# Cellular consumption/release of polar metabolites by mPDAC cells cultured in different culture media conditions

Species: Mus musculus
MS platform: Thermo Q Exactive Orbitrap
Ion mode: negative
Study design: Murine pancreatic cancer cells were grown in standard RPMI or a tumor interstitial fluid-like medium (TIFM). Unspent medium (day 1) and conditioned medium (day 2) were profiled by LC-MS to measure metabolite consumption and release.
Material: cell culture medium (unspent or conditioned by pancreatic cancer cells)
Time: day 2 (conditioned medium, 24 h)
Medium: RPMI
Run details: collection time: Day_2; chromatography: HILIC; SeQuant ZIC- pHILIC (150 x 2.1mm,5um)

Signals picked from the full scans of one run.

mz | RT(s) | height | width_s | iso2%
96.971 | 266 | 4.2e5 | 8 | -
94.981 | 272 | 4.8e6 | 10 | -
104.000 | 272 | 1.4e6 | 28 | -
84.010 | 272 | 9.1e5 | 48 | -
100.986 | 272 | 5.0e5 | 16 | -
96.970 | 274 | 4.7e5 | 13 | -
242.015 | 278 | 2.9e5 | 16 | 6
87.009 | 283 | 1.1e6 | 5 | -
133.051 | 284 | 2.9e5 | 15 | -
116.929 | 291 | 6.9e5 | 10 | -
87.009 | 292 | 1.0e7 | 5 | -
178.052 | 292 | 6.1e5 | 16 | -
104.000 | 293 | 1.4e6 | 34 | -
84.010 | 293 | 8.7e5 | 10 | -
87.009 | 295 | 1.1e7 | 10 | -
94.981 | 297 | 4.7e6 | 21 | -
110.977 | 300 | 4.3e5 | 13 | -
116.929 | 302 | 7.2e5 | 17 | -
96.970 | 306 | 4.4e5 | 13 | -
94.981 | 307 | 5.0e6 | 13 | -
100.986 | 308 | 4.7e5 | 16 | -
115.071 | 309 | 5.4e5 | 14 | -
218.105 | 310 | 6.2e5 | 18 | -
227.135 | 310 | 2.7e5 | 17 | -
82.955 | 320 | 4.9e5 | 6 | -
96.970 | 320 | 4.8e5 | 7 | -
100.986 | 320 | 4.4e5 | 5 | -
256.921 | 320 | 3.8e5 | 13 | -
96.970 | 324 | 4.0e5 | 4 | -
164.073 | 327 | 4.4e6 | 17 | -
338.040 | 327 | 4.2e5 | 19 | 6
96.971 | 332 | 4.4e5 | 18 | -
84.010 | 334 | 1.1e6 | 35 | -
94.981 | 336 | 5.7e6 | 29 | -
84.010 | 338 | 1.1e6 | 7 | -
94.051 | 339 | 1.0e6 | 5 | -
100.986 | 343 | 4.7e5 | 17 | -
104.000 | 344 | 1.4e6 | 28 | -
148.072 | 345 | 1.4e6 | 17 | -
322.039 | 345 | 3.1e5 | 16 | 9
120.047 | 345 | 3.0e5 | 14 | -
94.981 | 346 | 5.7e6 | 8 | -
194.907 | 346 | 2.4e6 | 152 | -
94.051 | 346 | 2.0e6 | 11 | -
292.142 | 346 | 8.9e5 | 25 | 2
272.885 | 346 | 6.5e5 | 148 | -
107.054 | 348 | 1.3e6 | 17 | -
172.959 | 348 | 1.2e6 | 78 | -
116.929 | 348 | 7.1e5 | 54 | -
126.021 | 348 | 2.6e5 | 18 | -
130.088 | 351 | 2.9e5 | 18 | -
89.025 | 354 | 1.4e6 | 4 | -
84.010 | 355 | 1.2e6 | 16 | -
140.049 | 355 | 5.9e5 | 16 | -
343.075 | 355 | 2.5e5 | 31 | -
100.986 | 357 | 4.5e5 | 46 | -
92.035 | 358 | 6.7e6 | 5 | -
130.088 | 363 | 1.4e7 | 6 | -
366.966 | 363 | 2.7e5 | 13 | -
94.981 | 364 | 6.3e6 | 39 | -
288.988 | 364 | 6.2e5 | 12 | -
89.021 | 364 | 4.3e5 | 13 | -
304.055 | 364 | 3.1e5 | 12 | -
103.016 | 364 | 2.5e5 | 12 | -
270.977 | 367 | 4.7e5 | 12 | -
89.017 | 367 | 3.9e5 | 9 | -
130.088 | 369 | 2.1e7 | 13 | -
89.025 | 371 | 1.4e8 | 11 | -
92.035 | 371 | 5.0e7 | 20 | -
187.043 | 373 | 2.3e7 | 14 | 1
190.054 | 373 | 1.4e7 | 15 | -
186.047 | 373 | 5.6e6 | 14 | 26
189.057 | 373 | 3.3e6 | 14 | -
193.064 | 373 | 1.9e6 | 15 | -
133.032 | 373 | 3.7e5 | 21 | -
89.025 | 374 | 1.5e8 | 13 | -
92.035 | 374 | 5.0e7 | 5 | -
90.028 | 374 | 4.7e6 | 18 | 10
192.067 | 374 | 4.6e5 | 15 | -
115.022 | 375 | 5.8e5 | 18 | -
89.028 | 376 | 1.1e6 | 13 | -
221.014 | 376 | 8.8e5 | 5 | -
191.057 | 376 | 4.4e5 | 14 | -
224.024 | 376 | 4.4e5 | 5 | -
187.050 | 376 | 3.8e5 | 18 | -
89.028 | 381 | 5.8e5 | 20 | -
146.967 | 382 | 2.4e6 | 11 | -
235.955 | 384 | 2.6e6 | 31 | -
84.010 | 384 | 1.3e6 | 27 | -
313.933 | 386 | 3.8e5 | 31 | -
123.990 | 387 | 7.8e5 | 18 | -
236.955 | 388 | 2.6e5 | 26 | -
96.970 | 389 | 4.6e5 | 40 | -
130.088 | 390 | 1.7e7 | 6 | -
89.025 | 392 | 2.6e7 | 11 | -
94.981 | 392 | 6.3e6 | 5 | -
84.010 | 392 | 1.5e6 | 8 | -
96.970 | 394 | 5.1e5 | 5 | -
94.981 | 395 | 6.6e6 | 44 | -
130.088 | 396 | 2.2e7 | 12 | -
271.064 | 402 | 8.4e5 | 15 | -
84.010 | 403 | 1.4e6 | 6 | -
172.959 | 403 | 8.3e5 | 25 | -
84.010 | 408 | 1.6e6 | 11 | -
128.036 | 409 | 3.1e7 | 8 | -
148.045 | 409 | 3.4e6 | 7 | -
148.045 | 414 | 3.7e6 | 7 | 4
128.036 | 417 | 5.3e7 | 7 | -
203.084 | 417 | 6.6e5 | 19 | -
133.053 | 418 | 1.1e7 | 11 | -
307.020 | 418 | 5.5e5 | 42 | -
89.025 | 419 | 2.4e6 | 17 | -
84.010 | 419 | 1.5e6 | 10 | -
104.000 | 419 | 1.4e6 | 51 | -
128.031 | 419 | 5.2e5 | 8 | -
155.011 | 424 | 3.6e5 | 27 | -
128.036 | 427 | 1.0e8 | 11 | -
133.053 | 427 | 2.0e7 | 10 | -
128.032 | 430 | 8.5e5 | 13 | -
130.040 | 430 | 6.1e5 | 23 | -
128.031 | 431 | 8.3e5 | 14 | -
262.097 | 431 | 6.8e5 | 20 | -
128.043 | 431 | 3.1e5 | 23 | -
133.053 | 432 | 2.2e7 | 11 | -
129.033 | 432 | 3.1e5 | 24 | -
279.062 | 432 | 3.0e5 | 20 | -
227.962 | 432 | 2.8e5 | 21 | -
128.036 | 433 | 1.1e8 | 9 | -
257.080 | 433 | 1.8e6 | 20 | -
132.050 | 433 | 7.2e5 | 19 | -
278.127 | 433 | 3.4e5 | 13 | -
91.004 | 436 | 6.1e6 | 11 | -
128.032 | 437 | 5.8e5 | 7 | -
302.003 | 440 | 2.9e6 | 42 | 6
84.010 | 440 | 1.7e6 | 10 | -
140.987 | 441 | 9.3e5 | 32 | -
91.004 | 443 | 9.0e6 | 10 | 1
379.981 | 443 | 2.7e5 | 49 | -
218.965 | 445 | 3.1e5 | 13 | -
84.010 | 446 | 1.7e6 | 8 | -
144.031 | 446 | 1.1e6 | 7 | -
146.047 | 446 | 7.8e5 | 8 | -
239.061 | 446 | 4.3e5 | 8 | 6
272.885 | 449 | 5.0e5 | 76 | -
197.105 | 449 | 2.9e5 | 19 | -
124.992 | 450 | 3.0e5 | 10 | -
194.907 | 454 | 2.0e6 | 80 | -
195.907 | 454 | 3.1e5 | 79 | -
84.010 | 455 | 2.0e6 | 16 | -
100.986 | 457 | 4.3e5 | 7 | -
95.981 | 460 | 3.2e5 | 14 | -
116.073 | 462 | 6.5e6 | 13 | -
104.000 | 462 | 1.5e6 | 14 | -
96.971 | 462 | 4.2e5 | 6 | -
121.089 | 462 | 2.6e5 | 13 | -
276.111 | 466 | 9.3e5 | 13 | 2
84.010 | 467 | 2.1e6 | 8 | -
450.078 | 467 | 3.7e5 | 14 | 5
94.981 | 469 | 8.7e6 | 8 | -
100.986 | 469 | 4.4e5 | 14 | -
172.959 | 473 | 3.9e6 | 32 | -
235.955 | 473 | 5.5e5 | 36 | -
232.927 | 473 | 5.3e5 | 31 | -
173.959 | 473 | 3.6e5 | 31 | -
154.949 | 475 | 2.5e5 | 32 | -
94.981 | 477 | 9.2e6 | 5 | -
104.000 | 479 | 1.8e6 | 19 | -
181.102 | 480 | 5.5e5 | 11 | -
119.074 | 481 | 2.8e6 | 12 | -
156.079 | 482 | 5.3e7 | 5 | -
114.057 | 482 | 8.3e6 | 13 | -
271.143 | 482 | 4.6e5 | 11 | -
84.010 | 483 | 2.6e6 | 26 | -
399.129 | 485 | 2.5e5 | 19 | -
156.085 | 486 | 5.0e5 | 13 | -
256.005 | 486 | 4.6e5 | 19 | -
285.123 | 486 | 2.7e5 | 18 | -
216.046 | 487 | 3.0e5 | 26 | -
156.074 | 488 | 1.4e6 | 13 | -
156.070 | 488 | 5.0e5 | 13 | -
259.057 | 488 | 4.7e5 | 21 | -
156.059 | 488 | 3.2e5 | 9 | -
321.152 | 489 | 6.2e7 | 14 | 2
319.152 | 489 | 1.1e6 | 14 | -
486.224 | 489 | 9.6e5 | 13 | -
92.035 | 489 | 4.8e5 | 11 | -
202.085 | 489 | 4.7e5 | 15 | -
478.238 | 489 | 4.3e5 | 13 | -
138.068 | 489 | 3.6e5 | 15 | -
181.079 | 489 | 2.8e5 | 18 | -
156.079 | 490 | 1.3e8 | 8 | 1
320.156 | 490 | 1.4e7 | 14 | -
155.076 | 490 | 3.9e6 | 14 | -
192.056 | 490 | 3.4e6 | 19 | -
260.054 | 490 | 1.7e6 | 21 | -
194.053 | 490 | 1.2e6 | 18 | -
182.076 | 490 | 1.1e6 | 18 | -
178.061 | 490 | 6.3e5 | 19 | -
199.085 | 490 | 4.8e5 | 15 | -
219.075 | 492 | 1.4e6 | 20 | -
321.138 | 492 | 7.9e5 | 13 | -
485.228 | 492 | 5.0e5 | 13 | -
179.058 | 492 | 2.8e5 | 12 | -
180.068 | 493 | 3.4e6 | 14 | -
313.166 | 493 | 1.3e6 | 15 | -
337.154 | 493 | 9.8e5 | 14 | -
105.039 | 493 | 3.1e5 | 14 | -
156.088 | 494 | 3.0e5 | 11 | -
95.981 | 495 | 5.4e5 | 60 | -
94.981 | 496 | 1.3e7 | 21 | -
96.970 | 496 | 5.1e5 | 39 | -
270.092 | 496 | 4.5e5 | 11 | -
342.122 | 496 | 4.3e5 | 15 | -
172.959 | 497 | 1.5e6 | 5 | -
116.929 | 497 | 5.9e5 | 101 | -
96.978 | 499 | 3.5e5 | 85 | -
227.080 | 499 | 2.8e5 | 11 | -
84.010 | 500 | 2.6e6 | 18 | -
338.032 | 501 | 1.1e6 | 13 | 7
170.998 | 501 | 4.4e5 | 79 | -
337.036 | 502 | 2.7e5 | 14 | -
94.981 | 505 | 1.1e7 | 5 | -
116.929 | 505 | 5.0e5 | 28 | -
104.000 | 506 | 1.7e6 | 59 | -
272.885 | 507 | 2.5e5 | 33 | -
94.981 | 508 | 1.1e7 | 14 | -
194.907 | 508 | 1.4e6 | 35 | -
172.959 | 511 | 5.6e6 | 24 | -
174.956 | 513 | 3.7e5 | 31 | -
182.086 | 517 | 6.2e6 | 11 | -
96.971 | 517 | 4.9e5 | 23 | -
181.083 | 517 | 2.6e5 | 11 | -
76.971 | 518 | 3.0e5 | 10 | -
135.031 | 519 | 1.6e6 | 7 | -
139.044 | 520 | 4.0e5 | 12 | -
169.057 | 522 | 4.6e5 | 12 | -
95.981 | 522 | 4.2e5 | 6 | -
290.090 | 523 | 2.1e6 | 13 | 2
464.057 | 523 | 3.8e5 | 13 | 8
310.905 | 523 | 3.1e5 | 28 | -
232.927 | 524 | 7.9e5 | 47 | -
297.088 | 525 | 5.4e5 | 12 | -
173.959 | 525 | 5.1e5 | 33 | -
172.959 | 526 | 5.5e6 | 8 | -
84.010 | 526 | 2.7e6 | 18 | -
100.986 | 526 | 4.8e5 | 22 | -
235.955 | 526 | 4.6e5 | 30 | -
154.949 | 528 | 3.9e5 | 31 | -
98.968 | 529 | 3.0e5 | 12 | -
78.919 | 530 | 9.4e5 | 6 | -
80.917 | 532 | 1.1e6 | 7 | -
142.918 | 532 | 6.3e5 | 11 | -
96.970 | 534 | 8.2e6 | 4 | -
140.920 | 534 | 6.5e5 | 11 | -
330.864 | 534 | 6.1e5 | 12 | 110
255.883 | 534 | 3.3e5 | 13 | -
98.968 | 535 | 5.5e6 | 4 | -
254.884 | 535 | 3.9e6 | 13 | -
252.886 | 535 | 3.9e6 | 13 | -
253.886 | 535 | 3.4e5 | 13 | -
256.881 | 535 | 2.6e5 | 13 | -
80.917 | 536 | 1.0e6 | 6 | -
286.914 | 540 | 3.4e6 | 16 | -
212.930 | 540 | 6.4e5 | 16 | -
192.056 | 540 | 6.2e5 | 17 | -
287.914 | 540 | 5.9e5 | 13 | -
268.903 | 540 | 4.2e5 | 10 | -
364.892 | 540 | 3.5e5 | 14 | 44
130.958 | 541 | 1.9e6 | 12 | -
194.053 | 541 | 2.6e5 | 16 | -
96.970 | 542 | 1.2e8 | 6 | -
208.936 | 542 | 2.7e7 | 16 | -
210.933 | 542 | 1.1e7 | 14 | -
209.936 | 542 | 2.5e6 | 14 | 42
288.911 | 542 | 1.5e6 | 16 | -
132.955 | 542 | 7.3e5 | 14 | -
260.053 | 542 | 2.8e5 | 10 | -
312.911 | 544 | 1.3e6 | 12 | -
314.908 | 544 | 6.2e5 | 11 | -
329.925 | 544 | 4.7e5 | 11 | -
96.961 | 544 | 3.8e5 | 19 | -
311.914 | 544 | 3.8e5 | 10 | -
96.977 | 544 | 3.8e5 | 11 | -
280.106 | 544 | 2.5e5 | 12 | -
98.968 | 546 | 5.5e7 | 8 | -
258.923 | 546 | 2.6e5 | 10 | -
128.036 | 547 | 2.1e6 | 15 | -
330.922 | 547 | 2.1e6 | 11 | 43
92.929 | 547 | 8.9e5 | 13 | -
94.926 | 547 | 5.3e5 | 13 | -
198.956 | 547 | 4.0e5 | 11 | -
130.890 | 547 | 4.0e5 | 10 | -
128.893 | 547 | 3.8e5 | 11 | -
132.869 | 547 | 3.5e5 | 25 | -
133.053 | 548 | 6.2e5 | 18 | -
98.964 | 548 | 4.9e5 | 8 | -
252.943 | 548 | 3.9e5 | 10 | -
70.947 | 548 | 3.2e5 | 8 | -
313.911 | 548 | 3.1e5 | 12 | -
117.020 | 548 | 3.1e5 | 11 | -
96.970 | 549 | 1.7e8 | 13 | 37
72.944 | 549 | 5.7e5 | 8 | -
100.972 | 550 | 3.4e5 | 15 | -
119.987 | 550 | 2.5e5 | 14 | -
96.966 | 552 | 4.9e5 | 8 | -
96.962 | 552 | 3.2e5 | 7 | -
96.980 | 552 | 3.2e5 | 11 | -
150.032 | 552 | 2.7e5 | 15 | -
319.009 | 554 | 1.6e6 | 7 | 36
134.896 | 554 | 1.5e6 | 24 | -
283.032 | 554 | 8.4e5 | 9 | -
210.101 | 554 | 4.9e5 | 6 | -
136.893 | 554 | 4.4e5 | 24 | -
318.013 | 554 | 3.7e5 | 7 | -
215.034 | 555 | 8.9e7 | 29 | 34
221.055 | 555 | 5.5e6 | 25 | -
223.052 | 555 | 1.8e6 | 22 | -
197.810 | 555 | 7.2e5 | 25 | -
195.812 | 555 | 5.2e5 | 23 | -
293.012 | 556 | 4.0e5 | 31 | -
199.807 | 556 | 3.3e5 | 25 | -
94.981 | 558 | 1.3e7 | 15 | -
98.968 | 559 | 1.9e7 | 5 | -
395.099 | 559 | 2.5e5 | 22 | -
101.025 | 560 | 1.2e6 | 6 | -
76.971 | 560 | 3.0e5 | 24 | -
96.970 | 561 | 5.1e7 | 11 | -
118.052 | 561 | 4.1e6 | 12 | -
89.025 | 561 | 2.9e6 | 7 | -
95.981 | 562 | 5.5e5 | 13 | -
122.065 | 562 | 4.4e5 | 13 | -
154.063 | 565 | 3.8e6 | 14 | -
298.117 | 566 | 2.8e5 | 13 | -
160.084 | 567 | 1.0e6 | 14 | -
334.128 | 567 | 3.3e5 | 15 | -
94.981 | 568 | 1.5e7 | 5 | -
130.052 | 569 | 3.3e6 | 5 | -
299.159 | 569 | 3.4e5 | 12 | -
89.025 | 570 | 4.7e6 | 9 | -
91.051 | 570 | 3.9e5 | 5 | -
94.981 | 573 | 1.5e7 | 5 | -
130.052 | 574 | 4.8e6 | 9 | -
71.014 | 574 | 1.4e6 | 8 | -
88.041 | 574 | 4.4e5 | 12 | -
307.117 | 574 | 3.9e5 | 13 | -
91.051 | 576 | 7.1e5 | 9 | -
94.981 | 578 | 1.6e7 | 7 | -
104.000 | 578 | 1.2e6 | 7 | -
310.117 | 578 | 8.5e5 | 13 | -
205.054 | 578 | 4.2e5 | 35 | -
92.035 | 579 | 5.0e5 | 31 | -
141.018 | 579 | 2.8e5 | 22 | -
101.025 | 580 | 3.5e6 | 12 | -
85.030 | 580 | 3.7e5 | 16 | -
94.981 | 581 | 1.5e7 | 4 | -
179.057 | 581 | 1.3e7 | 25 | 1
359.122 | 581 | 2.0e6 | 16 | 4
71.014 | 581 | 1.9e6 | 8 | -
131.036 | 581 | 8.4e5 | 18 | -
149.047 | 581 | 6.9e5 | 25 | -
365.143 | 581 | 2.7e5 | 14 | -
89.025 | 582 | 6.8e6 | 14 | 1
113.025 | 582 | 4.4e6 | 25 | -
101.025 | 582 | 4.0e6 | 27 | -
161.047 | 582 | 3.8e6 | 26 | 1
119.036 | 582 | 3.6e6 | 24 | 1
143.036 | 582 | 2.1e6 | 26 | -
185.078 | 582 | 8.1e5 | 26 | -
118.042 | 582 | 3.0e5 | 26 | -
547.172 | 583 | 6.5e5 | 18 | 7
361.010 | 583 | 2.9e5 | 25 | -
87.009 | 583 | 2.7e5 | 29 | -
145.063 | 585 | 1.4e7 | 5 | -
242.054 | 585 | 7.7e5 | 25 | -
366.112 | 586 | 9.2e5 | 24 | -
167.067 | 586 | 8.1e5 | 14 | -
373.128 | 586 | 4.8e5 | 22 | -
96.978 | 586 | 4.2e5 | 42 | -
94.981 | 587 | 1.6e7 | 8 | -
367.108 | 587 | 3.9e6 | 22 | 3
95.981 | 587 | 6.9e5 | 74 | -
76.971 | 587 | 4.3e5 | 39 | -
325.128 | 588 | 5.8e6 | 11 | 2
331.148 | 588 | 4.0e5 | 11 | -
313.115 | 588 | 3.5e5 | 9 | -
330.145 | 589 | 1.0e6 | 11 | -
145.063 | 590 | 3.9e7 | 13 | 1
150.080 | 590 | 7.2e6 | 14 | -
127.052 | 590 | 7.5e5 | 13 | -
129.008 | 590 | 7.3e5 | 6 | -
165.021 | 592 | 1.6e6 | 13 | -
295.064 | 592 | 3.3e5 | 11 | -
94.981 | 593 | 1.6e7 | 8 | -
145.069 | 593 | 2.7e5 | 9 | -
273.082 | 595 | 4.4e5 | 12 | 6
71.014 | 595 | 4.2e5 | 13 | -
127.012 | 598 | 2.9e7 | 17 | 5
84.010 | 598 | 3.2e6 | 22 | -
307.077 | 598 | 1.7e6 | 20 | 2
98.968 | 598 | 1.3e6 | 39 | -
